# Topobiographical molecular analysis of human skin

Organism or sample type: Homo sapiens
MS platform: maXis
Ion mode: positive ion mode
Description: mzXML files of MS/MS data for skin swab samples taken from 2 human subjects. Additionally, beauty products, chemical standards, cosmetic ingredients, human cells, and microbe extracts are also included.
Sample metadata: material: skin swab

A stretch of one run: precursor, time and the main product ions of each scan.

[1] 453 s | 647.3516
115.966 <309>
123.119 <245>
127.989 <245>
142.938 <564>
182.107 <341>
265.104 <372>
309.131 <383>
337.104 <447>
347.252 <351>
523.372 <277>
527.388 <1000>
528.394 <426>
543.380 <341>
564.376 <255>
567.400 <309>
567.442 <341>
568.445 <394>
602.406 <362>

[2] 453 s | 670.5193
102.063 <83>
111.111 <76>
145.105 <80>
204.183 <83>
281.174 <76>
283.264 <1000>
284.265 <453>
285.271 <80>
337.094 <76>
415.341 <98>
589.428 <964>
590.433 <333>
591.432 <98>
624.370 <94>
653.482 <438>
654.487 <87>
655.477 <91>
668.482 <83>

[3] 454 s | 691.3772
124.990 <38>
133.088 <38>
140.079 <35>
142.931 <57>
155.102 <39>
165.049 <35>
200.140 <33>
235.193 <33>
237.072 <35>
239.089 <51>
283.115 <33>
285.283 <39>
366.157 <38>
571.417 <241>
572.425 <139>
603.305 <35>
675.826 <41>
691.369 <1000>

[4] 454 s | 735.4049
142.934 <174>
160.953 <167>
173.128 <182>
287.143 <242>
309.279 <174>
350.379 <182>
443.349 <159>
521.339 <159>
527.387 <174>
571.407 <159>
615.448 <1000>
616.444 <280>
633.450 <182>
634.466 <341>
635.457 <401>
649.907 <189>
692.488 <167>
719.496 <212>

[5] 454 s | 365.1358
212.951 <64>
215.185 <64>
243.098 <54>
281.074 <56>
337.204 <54>
347.300 <61>
349.319 <56>
365.136 <1000>

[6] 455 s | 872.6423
113.096 <43>
124.083 <60>
133.086 <41>
177.110 <73>
309.278 <557>
310.281 <231>
315.259 <56>
333.142 <51>
337.108 <45>
347.189 <45>
530.411 <45>
568.399 <51>
632.048 <47>
855.600 <242>
856.612 <81>
868.466 <47>
870.581 <47>
872.631 <1000>

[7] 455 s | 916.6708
212.925 <203>
227.935 <317>
249.930 <285>
309.278 <1000>
310.280 <236>
311.290 <260>
321.937 <585>
341.938 <333>
405.040 <195>
453.954 <317>
545.942 <350>
565.969 <488>
657.947 <195>
657.984 <276>
677.983 <350>
678.959 <252>
789.984 <732>
913.612 <228>

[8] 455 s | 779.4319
117.093 <83>
149.134 <79>
187.147 <87>
237.905 <79>
241.028 <83>
295.695 <91>
394.166 <83>
441.191 <99>
463.302 <83>
521.171 <87>
615.456 <115>
659.465 <253>
660.473 <174>
678.477 <379>
699.519 <99>
742.442 <87>
777.513 <83>
779.421 <1000>

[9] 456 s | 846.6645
115.107 <328>
159.137 <358>
173.152 <1000>
213.128 <328>
231.197 <776>
233.179 <477>
269.170 <343>
289.237 <433>
291.233 <388>
331.214 <582>
551.434 <687>
569.448 <671>
723.534 <358>
765.525 <552>
807.665 <388>
829.615 <373>
843.537 <731>
844.614 <895>

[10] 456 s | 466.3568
127.035 <392>
162.919 <392>
179.186 <412>
191.181 <530>
239.146 <412>
259.173 <392>
267.142 <451>
294.729 <510>
296.154 <451>
307.257 <470>
351.228 <451>
366.301 <470>
395.278 <628>
396.273 <1000>
421.348 <510>
429.135 <431>
463.296 <431>
464.345 <804>

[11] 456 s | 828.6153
101.060 <72>
109.067 <53>
116.118 <58>
117.090 <72>
173.153 <141>
174.153 <88>
231.193 <74>
289.238 <67>
297.116 <65>
309.278 <670>
310.281 <153>
415.437 <56>
590.857 <56>
811.573 <193>
812.370 <58>
812.572 <109>
825.572 <70>
828.605 <1000>

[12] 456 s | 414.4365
93.072 <90>
107.069 <94>
108.095 <90>
142.910 <98>
175.151 <102>
177.090 <86>
303.254 <90>
310.153 <168>
317.303 <98>
352.405 <86>
378.410 <139>
394.409 <127>
396.418 <1000>
397.178 <98>
397.421 <344>
398.424 <102>
411.361 <193>
412.365 <115>

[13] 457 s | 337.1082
121.102 <61>
135.082 <44>
139.114 <50>
165.060 <42>
257.244 <59>
275.255 <44>
276.265 <42>
285.226 <50>
285.737 <46>
295.192 <145>
303.230 <84>
303.312 <42>
305.749 <46>
312.734 <63>
331.218 <71>
335.181 <63>
335.210 <44>
337.105 <1000>

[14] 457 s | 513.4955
105.031 <49>
109.102 <89>
123.117 <95>
137.128 <53>
177.119 <51>
195.065 <55>
239.237 <1000>
240.238 <254>
257.249 <875>
258.252 <222>
275.260 <218>
276.258 <85>
340.293 <63>
355.263 <51>
453.339 <91>
454.339 <61>
510.345 <78>
511.345 <61>

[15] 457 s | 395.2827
143.000 <28>
195.120 <40>
313.167 <141>
315.165 <66>
331.178 <161>
332.186 <48>
333.174 <32>
334.178 <30>
349.187 <146>
350.185 <28>
351.185 <58>
353.292 <40>
354.194 <32>
367.197 <147>
369.197 <37>
372.208 <44>
385.203 <28>
395.277 <1000>

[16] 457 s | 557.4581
183.106 <48>
191.113 <63>
211.130 <53>
215.007 <48>
229.125 <48>
239.241 <82>
271.202 <55>
283.224 <72>
301.211 <1000>
302.217 <215>
303.217 <48>
311.259 <78>
327.193 <46>
332.227 <48>
492.153 <55>
520.461 <57>
555.305 <51>
555.451 <59>

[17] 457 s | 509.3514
95.084 <67>
109.103 <62>
121.109 <41>
123.116 <60>
227.201 <41>
239.236 <107>
257.247 <208>
275.253 <39>
329.177 <39>
371.192 <42>
441.232 <52>
443.305 <59>
451.788 <39>
467.355 <42>
473.266 <42>
506.354 <49>
507.351 <73>
509.345 <1000>

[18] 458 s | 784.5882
133.084 <101>
188.131 <101>
193.165 <107>
277.152 <117>
279.849 <117>
309.280 <1000>
310.285 <360>
331.168 <127>
337.110 <107>
371.227 <122>
394.274 <117>
426.344 <112>
437.400 <101>
441.224 <157>
441.351 <107>
528.276 <107>
721.445 <107>
767.549 <183>

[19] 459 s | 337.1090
169.022 <677>
231.026 <645>
275.146 <774>
280.129 <613>
285.166 <806>
294.360 <645>
294.729 <677>
295.241 <677>
303.247 <870>
331.216 <1000>
332.222 <613>
335.183 <484>
335.222 <645>
335.262 <645>

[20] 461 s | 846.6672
113.134 <215>
173.151 <366>
174.157 <258>
175.137 <258>
189.152 <237>
196.125 <237>
231.197 <1000>
232.196 <226>
289.248 <376>
308.156 <215>
347.270 <226>
368.260 <280>
369.149 <280>
431.937 <215>
745.127 <247>
776.260 <226>
820.796 <247>
829.615 <366>

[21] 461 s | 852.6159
154.939 <142>
227.126 <142>
289.263 <169>
332.156 <135>
337.117 <135>
414.428 <122>
441.229 <95>
501.824 <162>
550.218 <128>
696.005 <115>
788.622 <149>
848.668 <270>
849.656 <162>
852.605 <1000>

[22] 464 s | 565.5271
111.081 <68>
121.099 <75>
133.084 <62>
135.119 <142>
143.106 <127>
149.136 <70>
171.139 <132>
247.240 <267>
248.248 <98>
265.252 <1000>
266.254 <123>
283.262 <776>
284.266 <101>
523.412 <68>
529.494 <134>
530.501 <164>
547.508 <221>
563.454 <77>

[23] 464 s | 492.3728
109.065 <38>
133.086 <38>
147.118 <40>
157.122 <40>
177.112 <72>
213.186 <42>
225.212 <38>
230.153 <40>
247.253 <38>
285.142 <38>
314.321 <38>
339.193 <43>
353.216 <40>
427.148 <42>
471.369 <49>
478.396 <49>
483.371 <99>
492.366 <1000>

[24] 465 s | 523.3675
122.093 <329>
135.114 <572>
149.073 <329>
169.192 <357>
197.181 <343>
211.095 <700>
239.241 <329>
245.132 <343>
272.252 <557>
309.279 <929>
310.286 <429>
357.226 <329>
407.288 <386>
464.253 <329>
465.320 <343>
485.397 <386>
520.457 <572>
521.346 <1000>

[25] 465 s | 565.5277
95.086 <66>
108.092 <68>
109.100 <60>
121.101 <65>
135.116 <100>
155.143 <59>
157.124 <91>
227.198 <124>
247.242 <103>
265.252 <1000>
266.256 <236>
283.262 <635>
284.263 <200>
309.280 <99>
529.500 <153>
530.499 <96>
547.506 <103>
563.469 <80>

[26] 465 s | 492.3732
105.071 <606>
133.094 <818>
137.009 <606>
143.069 <606>
157.127 <636>
158.120 <606>
161.099 <727>
175.148 <606>
187.151 <727>
222.900 <667>
243.153 <636>
276.169 <667>
281.241 <667>
376.300 <758>
419.055 <636>
477.366 <636>
479.541 <636>
490.362 <1000>

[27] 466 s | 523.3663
101.059 <32>
133.087 <57>
138.091 <31>
147.118 <57>
203.184 <34>
209.094 <51>
245.100 <37>
266.135 <35>
301.177 <31>
309.282 <35>
329.314 <35>
365.267 <37>
464.291 <32>
479.397 <35>
520.471 <49>
521.216 <73>
521.345 <266>
523.361 <1000>

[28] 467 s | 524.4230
133.084 <343>
148.123 <216>
171.143 <196>
199.168 <196>
205.110 <196>
205.192 <206>
224.175 <206>
249.069 <206>
253.051 <186>
283.178 <284>
285.281 <451>
479.387 <1000>
484.841 <196>
507.390 <363>
521.334 <598>
521.370 <216>
522.556 <206>
524.416 <1000>

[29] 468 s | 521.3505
119.083 <137>
127.068 <149>
135.117 <196>
165.131 <161>
189.089 <137>
197.131 <155>
227.125 <310>
228.134 <196>
239.235 <196>
251.258 <149>
283.182 <250>
313.272 <565>
319.243 <143>
373.343 <149>
449.452 <137>
483.368 <417>
484.375 <214>
521.346 <1000>

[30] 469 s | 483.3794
137.134 <166>
162.090 <166>
187.147 <151>
189.112 <166>
190.115 <151>
197.226 <187>
227.128 <259>
228.130 <151>
239.148 <194>
239.238 <166>
267.145 <180>
384.308 <151>
435.369 <417>
436.368 <180>
480.364 <475>
481.217 <158>
481.312 <166>
481.365 <1000>

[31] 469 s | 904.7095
101.095 <74>
115.109 <80>
133.086 <68>
156.873 <64>
173.091 <68>
174.159 <74>
216.139 <71>
220.177 <74>
231.010 <71>
231.195 <103>
291.220 <68>
348.286 <74>
365.122 <68>
542.392 <68>
591.451 <77>
636.424 <68>
902.606 <80>
904.697 <1000>

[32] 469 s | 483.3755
111.080 <63>
127.041 <68>
141.114 <76>
151.100 <58>
171.103 <65>
188.144 <60>
189.115 <86>
221.223 <60>
239.149 <162>
285.270 <71>
357.237 <58>
383.320 <60>
435.365 <86>
437.364 <79>
441.099 <84>
480.362 <162>
481.365 <552>
483.369 <1000>

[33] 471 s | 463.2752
135.116 <74>
173.151 <176>
175.137 <78>
185.129 <81>
191.084 <71>
223.066 <71>
231.197 <91>
233.180 <91>
239.062 <81>
239.161 <95>
243.177 <91>
379.372 <74>
383.311 <1000>
384.313 <294>
389.256 <74>
421.346 <115>
425.322 <95>
429.296 <78>

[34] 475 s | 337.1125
178.606 <1000>
303.316 <913>
335.138 <870>

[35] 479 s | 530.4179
105.072 <758>
107.087 <724>
109.100 <689>
112.081 <689>
127.151 <724>
129.091 <724>
130.923 <828>
133.093 <931>
142.938 <655>
199.140 <655>
213.110 <758>
227.125 <828>
249.151 <758>
397.259 <862>
450.414 <896>
527.467 <828>
528.394 <689>
528.490 <1000>

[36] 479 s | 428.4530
95.085 <175>
111.117 <167>
145.961 <183>
149.137 <208>
151.075 <200>
172.052 <192>
179.175 <225>
191.181 <258>
267.269 <183>
275.275 <267>
307.203 <167>
309.271 <167>
385.340 <200>
410.387 <167>
410.432 <1000>
411.438 <242>
413.341 <375>
426.338 <183>

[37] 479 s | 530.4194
119.083 <731>
125.057 <846>
135.098 <808>
137.132 <769>
145.126 <846>
158.931 <923>
165.159 <731>
191.101 <731>
231.137 <769>
232.129 <1000>
241.145 <846>
289.175 <731>
311.301 <731>
338.268 <923>
381.272 <808>
404.304 <884>
450.403 <923>
492.371 <923>

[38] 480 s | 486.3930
124.988 <299>
129.064 <403>
147.118 <313>
174.071 <388>
179.107 <209>
180.089 <388>
222.206 <313>
311.290 <328>
335.662 <328>
405.357 <1000>
406.367 <642>
415.267 <358>
439.406 <284>
466.403 <239>
483.372 <269>
484.381 <254>

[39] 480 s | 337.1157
97.102 <1000>
139.111 <1000>
212.186 <703>
235.153 <777>
296.048 <777>
335.196 <703>

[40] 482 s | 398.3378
133.991 <73>
167.148 <85>
193.027 <93>
207.145 <89>
304.078 <73>
337.095 <73>
351.846 <73>
355.147 <73>
361.193 <81>
377.395 <77>
396.380 <93>
396.463 <135>
398.332 <1000>

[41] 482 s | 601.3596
104.092 <55>
105.037 <50>
109.100 <55>
112.083 <66>
123.119 <53>
131.089 <55>
135.044 <297>
161.095 <1000>
193.198 <58>
257.170 <53>
272.701 <76>
295.170 <263>
296.175 <71>
297.170 <55>
325.271 <53>
390.307 <53>
420.950 <58>
439.356 <68>

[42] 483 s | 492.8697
115.111 <257>
127.113 <185>
173.153 <320>
193.144 <176>
214.152 <198>
269.716 <203>
272.702 <203>
289.236 <212>
330.246 <189>
481.871 <644>
482.367 <712>
482.878 <176>
484.345 <1000>
484.853 <653>
485.349 <212>
485.874 <180>
490.381 <320>
492.863 <901>

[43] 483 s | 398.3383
125.097 <629>
135.116 <571>
173.018 <714>
175.017 <1000>
187.888 <657>
205.198 <629>
220.942 <686>
249.060 <543>
274.230 <543>
334.250 <600>
351.265 <543>
364.758 <771>
383.331 <600>
396.419 <543>
396.455 <943>

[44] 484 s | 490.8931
115.112 <262>
117.091 <149>
173.153 <657>
175.135 <149>
214.157 <177>
231.193 <379>
243.176 <185>
272.201 <274>
298.737 <206>
301.221 <157>
301.722 <161>
447.285 <153>
481.871 <948>
482.370 <746>
482.876 <347>
484.350 <1000>
484.849 <383>
490.888 <323>

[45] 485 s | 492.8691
115.112 <374>
173.154 <552>
214.156 <378>
231.198 <133>
269.715 <164>
272.198 <315>
298.743 <185>
327.757 <196>
330.746 <147>
481.875 <675>
482.374 <325>
483.372 <178>
484.348 <654>
484.848 <539>
485.350 <269>
490.386 <199>
490.884 <196>
492.863 <1000>

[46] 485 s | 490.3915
115.109 <237>
117.092 <257>
173.154 <361>
175.131 <161>
243.177 <205>
269.721 <225>
272.200 <197>
289.246 <213>
298.741 <185>
313.269 <129>
481.874 <968>
482.372 <691>
482.876 <365>
483.376 <297>
484.347 <1000>
484.852 <249>
485.351 <229>
490.387 <574>

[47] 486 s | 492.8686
115.112 <321>
117.092 <177>
173.154 <709>
214.157 <325>
231.194 <266>
243.175 <325>
269.720 <198>
289.237 <304>
301.219 <194>
347.278 <241>
481.872 <908>
482.373 <709>
484.350 <1000>
484.854 <747>
485.353 <224>
485.855 <186>
490.383 <266>
490.888 <321>

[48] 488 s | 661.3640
107.011 <85>
135.079 <81>
215.185 <77>
221.155 <81>
239.085 <102>
243.118 <81>
243.997 <81>
261.116 <70>
269.170 <74>
298.735 <74>
309.128 <70>
313.266 <77>
455.292 <74>
508.417 <70>
541.410 <285>
541.994 <70>
557.403 <148>
661.358 <1000>

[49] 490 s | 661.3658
95.081 <72>
113.092 <65>
119.089 <79>
222.081 <69>
222.143 <96>
289.154 <69>
333.189 <82>
333.280 <76>
342.280 <69>
363.904 <69>
390.304 <69>
394.952 <82>
405.292 <76>
541.410 <131>
593.416 <72>
658.517 <76>
659.467 <144>
661.357 <1000>

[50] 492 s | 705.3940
167.117 <175>
184.075 <381>
213.133 <230>
214.104 <175>
247.822 <206>
265.101 <230>
299.203 <230>
309.129 <421>
310.141 <183>
537.356 <183>
541.399 <222>
585.432 <1000>
586.437 <436>
604.453 <238>
605.456 <206>
619.287 <206>
626.525 <254>
627.523 <262>

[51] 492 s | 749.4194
159.112 <319>
174.992 <292>
185.121 <305>
223.128 <375>
231.193 <347>
247.103 <305>
505.321 <375>
513.330 <305>
629.462 <777>
630.463 <556>
631.503 <319>
647.476 <444>
648.472 <1000>
649.489 <361>
650.477 <486>
670.538 <389>
671.548 <333>
744.567 <347>

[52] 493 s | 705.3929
144.076 <232>
189.135 <221>
287.149 <242>
309.269 <221>
357.209 <305>
365.127 <337>
406.325 <232>
524.853 <253>
537.381 <232>
585.429 <1000>
586.432 <347>
586.441 <589>
601.414 <326>
627.537 <316>
681.506 <263>
702.537 <232>
703.487 <463>
703.602 <463>

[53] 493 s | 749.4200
142.938 <283>
255.152 <217>
283.111 <236>
298.739 <217>
299.233 <226>
330.238 <208>
538.412 <236>
629.459 <1000>
630.457 <594>
631.454 <406>
647.466 <349>
648.476 <255>
649.483 <236>
728.536 <208>
745.610 <274>
746.614 <292>
747.433 <217>
747.651 <208>

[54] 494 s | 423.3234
109.104 <524>
111.982 <548>
119.083 <571>
121.100 <500>
134.111 <667>
147.077 <571>
153.053 <548>
167.048 <524>
199.019 <643>
313.277 <571>
341.195 <571>
359.206 <714>
369.149 <571>
377.212 <1000>
379.214 <714>
396.229 <571>
421.224 <524>
421.341 <881>

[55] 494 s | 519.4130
115.112 <260>
173.154 <302>
177.094 <181>
214.156 <126>
231.197 <144>
233.176 <246>
269.721 <205>
298.739 <167>
311.241 <158>
311.294 <363>
367.809 <144>
406.310 <153>
510.890 <1000>
511.393 <865>
511.893 <400>
513.373 <349>
513.868 <260>
514.379 <130>

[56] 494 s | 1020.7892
115.030 <36>
115.110 <106>
124.087 <44>
171.101 <32>
173.155 <78>
174.157 <32>
178.941 <39>
231.192 <47>
283.258 <32>
291.206 <45>
347.283 <50>
460.443 <62>
529.340 <41>
535.331 <34>
679.495 <37>
717.098 <32>
1007.003 <32>
1020.777 <1000>

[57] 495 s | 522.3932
115.110 <290>
117.090 <162>
173.154 <485>
214.156 <156>
231.195 <143>
243.175 <184>
272.192 <167>
298.742 <173>
308.243 <126>
510.896 <677>
511.394 <715>
511.902 <315>
513.372 <537>
513.870 <532>
519.409 <433>
519.909 <359>
520.413 <230>
522.386 <1000>

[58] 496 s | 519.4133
115.111 <192>
116.116 <130>
117.091 <176>
173.154 <536>
231.196 <212>
233.175 <146>
243.176 <97>
269.720 <199>
272.199 <94>
289.239 <119>
299.236 <100>
510.894 <1000>
511.394 <799>
511.897 <384>
513.370 <478>
513.871 <136>
514.370 <112>
519.406 <759>

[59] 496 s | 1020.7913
115.076 <21>
115.114 <28>
117.091 <28>
173.154 <73>
175.129 <26>
231.197 <89>
232.199 <31>
233.174 <22>
249.213 <27>
275.225 <20>
289.235 <33>
290.240 <18>
368.286 <19>
579.449 <23>
1003.752 <33>
1005.758 <17>
1006.720 <24>
1020.777 <1000>

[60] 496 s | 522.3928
115.112 <252>
117.090 <324>
173.153 <604>
214.153 <173>
231.198 <275>
243.175 <252>
269.721 <191>
272.197 <180>
301.218 <180>
510.893 <923>
511.394 <619>
511.893 <302>
513.368 <588>
513.873 <482>
514.369 <209>
519.404 <351>
519.906 <822>
522.386 <1000>

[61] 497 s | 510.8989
115.112 <910>
117.091 <183>
173.153 <726>
175.135 <133>
231.195 <138>
233.175 <369>
241.198 <156>
243.174 <151>
269.719 <294>
270.219 <206>
272.198 <141>
327.754 <244>
347.283 <151>
356.777 <211>
405.313 <131>
507.364 <181>
508.371 <387>
510.893 <1000>

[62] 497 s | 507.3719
100.089 <68>
108.085 <93>
115.113 <276>
117.093 <112>
125.128 <68>
155.142 <68>
173.153 <301>
174.139 <68>
175.133 <177>
229.152 <78>
231.196 <115>
233.176 <258>
291.213 <90>
337.102 <121>
485.804 <109>
505.326 <71>
505.382 <109>
507.365 <1000>

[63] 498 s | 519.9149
115.113 <169>
117.091 <111>
173.153 <196>
214.155 <94>
231.196 <141>
233.175 <101>
243.174 <133>
269.721 <115>
270.226 <68>
298.741 <93>
510.893 <1000>
511.393 <353>
511.896 <144>
512.396 <150>
513.370 <467>
513.870 <240>
514.370 <100>
519.910 <312>

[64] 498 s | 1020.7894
115.075 <17>
159.133 <29>
173.153 <90>
174.156 <31>
231.196 <63>
233.171 <17>
251.179 <26>
289.239 <36>
307.256 <27>
347.284 <27>
348.282 <17>
405.313 <30>
462.276 <17>
561.434 <23>
640.488 <19>
1003.742 <24>
1004.756 <26>
1020.776 <1000>

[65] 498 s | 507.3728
103.054 <105>
115.111 <97>
117.095 <54>
173.153 <114>
174.149 <70>
176.157 <59>
177.114 <54>
188.106 <62>
193.123 <65>
193.146 <59>
231.200 <62>
233.169 <135>
255.092 <62>
261.203 <65>
277.254 <54>
335.884 <57>
505.357 <57>
507.366 <1000>

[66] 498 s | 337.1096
123.115 <909>
149.129 <909>
162.133 <909>
189.168 <864>
217.202 <909>
283.161 <1000>
299.248 <864>
321.083 <864>

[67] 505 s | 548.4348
115.113 <147>
117.092 <319>
173.155 <159>
231.198 <187>
269.721 <267>
278.722 <108>
282.282 <116>
330.737 <124>
427.307 <243>
527.992 <112>
539.513 <112>
539.915 <1000>
540.414 <462>
540.914 <147>
541.417 <151>
542.386 <299>
542.895 <171>
548.428 <833>

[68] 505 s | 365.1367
105.072 <46>
153.135 <54>
156.174 <54>
171.137 <46>
243.093 <49>
359.303 <49>
365.136 <1000>

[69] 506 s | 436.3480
140.982 <61>
149.023 <1000>
150.029 <89>
167.033 <322>
185.135 <61>
203.178 <64>
207.996 <86>
235.049 <61>
259.057 <58>
261.228 <71>
279.157 <150>
375.224 <64>
391.281 <132>
392.239 <64>
393.301 <132>
394.301 <129>
421.357 <68>
433.289 <68>

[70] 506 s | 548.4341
115.111 <140>
117.091 <201>
173.153 <339>
231.191 <187>
233.177 <99>
269.720 <110>
270.221 <163>
291.222 <116>
298.738 <143>
387.279 <102>
413.259 <91>
487.326 <105>
539.913 <967>
540.412 <1000>
540.917 <251>
542.390 <229>
542.894 <245>
543.396 <113>

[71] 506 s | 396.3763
91.056 <172>
105.069 <299>
109.102 <166>
117.070 <112>
123.116 <130>
129.066 <172>
131.083 <296>
133.103 <103>
139.149 <127>
145.101 <429>
159.115 <296>
161.132 <133>
255.215 <229>
256.218 <109>
275.270 <112>
393.297 <205>
394.301 <326>
396.371 <1000>

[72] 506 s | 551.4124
115.113 <100>
173.155 <234>
175.130 <106>
214.156 <102>
231.195 <113>
269.719 <170>
289.240 <126>
327.764 <106>
539.912 <494>
540.417 <527>
540.915 <228>
542.392 <342>
542.891 <434>
543.390 <128>
548.428 <664>
548.928 <949>
549.428 <306>
551.406 <1000>

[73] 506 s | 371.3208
101.064 <63>
111.042 <45>
113.047 <34>
129.054 <81>
130.064 <37>
133.010 <33>
147.068 <31>
203.107 <43>
223.214 <30>
241.173 <30>
261.241 <36>
268.264 <30>
368.334 <31>
368.427 <815>
369.250 <34>
369.354 <42>
369.382 <24>
369.429 <1000>

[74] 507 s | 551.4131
115.112 <146>
117.090 <112>
173.154 <210>
214.155 <131>
231.194 <93>
233.174 <78>
243.174 <94>
272.194 <112>
539.914 <656>
540.412 <583>
540.918 <178>
542.391 <284>
542.891 <190>
543.392 <83>
548.424 <441>
548.926 <591>
549.429 <284>
551.406 <1000>
